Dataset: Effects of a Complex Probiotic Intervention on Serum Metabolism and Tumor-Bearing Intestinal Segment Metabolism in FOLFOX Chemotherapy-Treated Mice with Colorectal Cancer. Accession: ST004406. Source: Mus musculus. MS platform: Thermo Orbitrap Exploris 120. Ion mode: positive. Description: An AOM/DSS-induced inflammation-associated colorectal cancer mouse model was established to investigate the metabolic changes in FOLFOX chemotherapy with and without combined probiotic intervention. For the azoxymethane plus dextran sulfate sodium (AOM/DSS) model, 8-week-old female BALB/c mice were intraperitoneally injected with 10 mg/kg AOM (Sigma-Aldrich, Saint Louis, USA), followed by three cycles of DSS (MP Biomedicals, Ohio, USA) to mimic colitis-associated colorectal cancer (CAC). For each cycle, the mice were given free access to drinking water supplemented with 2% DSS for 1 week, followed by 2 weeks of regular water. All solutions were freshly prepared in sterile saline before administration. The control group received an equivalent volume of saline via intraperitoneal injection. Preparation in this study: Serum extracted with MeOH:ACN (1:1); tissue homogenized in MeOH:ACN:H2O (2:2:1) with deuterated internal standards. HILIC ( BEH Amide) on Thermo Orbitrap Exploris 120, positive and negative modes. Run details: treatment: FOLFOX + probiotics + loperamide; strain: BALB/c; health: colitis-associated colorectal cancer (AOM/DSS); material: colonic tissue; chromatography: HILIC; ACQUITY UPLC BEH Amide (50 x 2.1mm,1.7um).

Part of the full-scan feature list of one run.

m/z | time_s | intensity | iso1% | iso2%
310.140 | 175 | 2.8e5 | - | -
147.044 | 175 | 2.7e5 | - | -
111.091 | 175 | 1.8e5 | - | -
326.939 | 175 | 1.7e5 | - | -
143.035 | 175 | 1.6e5 | - | -
169.985 | 175 | 9.9e5 | - | -
106.086 | 175 | 9.5e5 | - | -
299.118 | 175 | 7.8e5 | - | -
121.099 | 175 | 7.4e5 | - | -
164.109 | 175 | 6.2e5 | - | -
185.960 | 175 | 5.5e5 | - | -
101.107 | 175 | 5.5e5 | - | -
433.247 | 175 | 4.5e5 | - | -
315.092 | 175 | 4.4e5 | - | -
245.972 | 175 | 2.8e5 | - | -
168.025 | 175 | 2.5e5 | - | -
174.112 | 175 | 2.4e5 | - | -
229.994 | 175 | 2.3e5 | - | -
316.982 | 175 | 2.0e5 | - | -
309.138 | 176 | 6.1e5 | - | -
318.191 | 176 | 5.4e5 | - | -
184.003 | 176 | 4.2e5 | - | -
98.975 | 176 | 3.9e5 | - | -
180.978 | 176 | 2.9e5 | - | -
188.073 | 176 | 2.9e5 | - | -
332.956 | 176 | 2.2e5 | - | -
142.035 | 177 | 1.3e6 | - | -
158.012 | 177 | 8.3e5 | - | -
246.145 | 177 | 7.3e5 | - | -
313.057 | 177 | 6.4e5 | - | -
161.128 | 177 | 3.6e5 | - | -
206.077 | 177 | 2.7e5 | - | -
226.105 | 178 | 2.7e6 | - | -
214.039 | 178 | 2.3e6 | - | -
85.030 | 178 | 2.1e6 | - | -
323.217 | 178 | 2.0e6 | - | -
198.061 | 178 | 2.0e6 | - | -
305.207 | 178 | 1.8e6 | - | -
145.049 | 178 | 1.5e6 | - | -
85.028 | 178 | 1.5e6 | - | -
239.087 | 178 | 1.2e6 | - | -
144.102 | 178 | 1.1e6 | - | -
255.065 | 178 | 1.1e6 | - | -
199.144 | 178 | 1.0e6 | - | -
100.113 | 178 | 6.6e5 | - | -
220.043 | 178 | 6.3e5 | - | -
117.068 | 178 | 5.4e5 | - | -
85.027 | 178 | 3.7e5 | - | -
100.111 | 178 | 2.9e5 | - | -
323.039 | 179 | 1.5e6 | - | -
274.049 | 179 | 1.3e6 | - | -
237.181 | 179 | 9.5e5 | - | -
329.032 | 179 | 7.3e5 | - | -
307.065 | 179 | 4.9e5 | - | -
460.147 | 179 | 2.9e5 | - | -
201.934 | 179 | 5.5e5 | - | -
174.123 | 179 | 3.9e5 | - | -
278.951 | 180 | 2.7e6 | 15 | 26
160.901 | 180 | 2.5e6 | - | -
294.929 | 180 | 1.7e6 | - | -
196.952 | 180 | 4.9e5 | - | -
78.956 | 180 | 4.2e5 | - | -
350.896 | 180 | 3.9e5 | - | -
120.966 | 180 | 3.7e5 | - | -
296.927 | 180 | 2.9e5 | - | -
218.943 | 181 | 2.0e6 | - | -
376.928 | 181 | 2.0e6 | 21 | 38
387.936 | 181 | 1.5e6 | - | -
392.906 | 181 | 1.3e6 | - | -
438.032 | 181 | 1.2e6 | - | -
289.959 | 181 | 1.1e6 | - | -
139.914 | 181 | 8.5e5 | - | -
183.005 | 181 | 8.3e5 | - | -
414.743 | 181 | 8.2e5 | - | -
193.980 | 181 | 7.8e5 | - | -
274.909 | 181 | 5.5e5 | - | -
279.110 | 181 | 3.8e5 | - | -
193.961 | 181 | 3.7e5 | - | -
375.803 | 181 | 2.7e5 | - | -
314.845 | 181 | 2.2e5 | - | -
176.891 | 181 | 2.2e5 | - | -
431.770 | 181 | 1.6e5 | - | -
316.920 | 181 | 2.7e6 | - | -
156.042 | 181 | 1.8e6 | - | -
474.906 | 181 | 8.1e5 | 24 | 40
193.998 | 181 | 6.0e5 | - | -
490.883 | 181 | 5.7e5 | - | -
485.913 | 181 | 5.2e5 | - | -
572.762 | 181 | 4.8e5 | - | -
356.855 | 181 | 4.4e5 | - | -
112.896 | 181 | 4.3e5 | - | -
454.831 | 181 | 4.1e5 | - | -
588.860 | 181 | 3.7e5 | - | -
394.904 | 181 | 3.4e5 | - | -
220.941 | 181 | 3.4e5 | - | -
334.814 | 181 | 3.1e5 | - | -
389.934 | 181 | 3.1e5 | - | -
552.809 | 181 | 2.8e5 | - | -
189.967 | 181 | 2.6e5 | - | -
574.880 | 181 | 2.5e5 | - | -
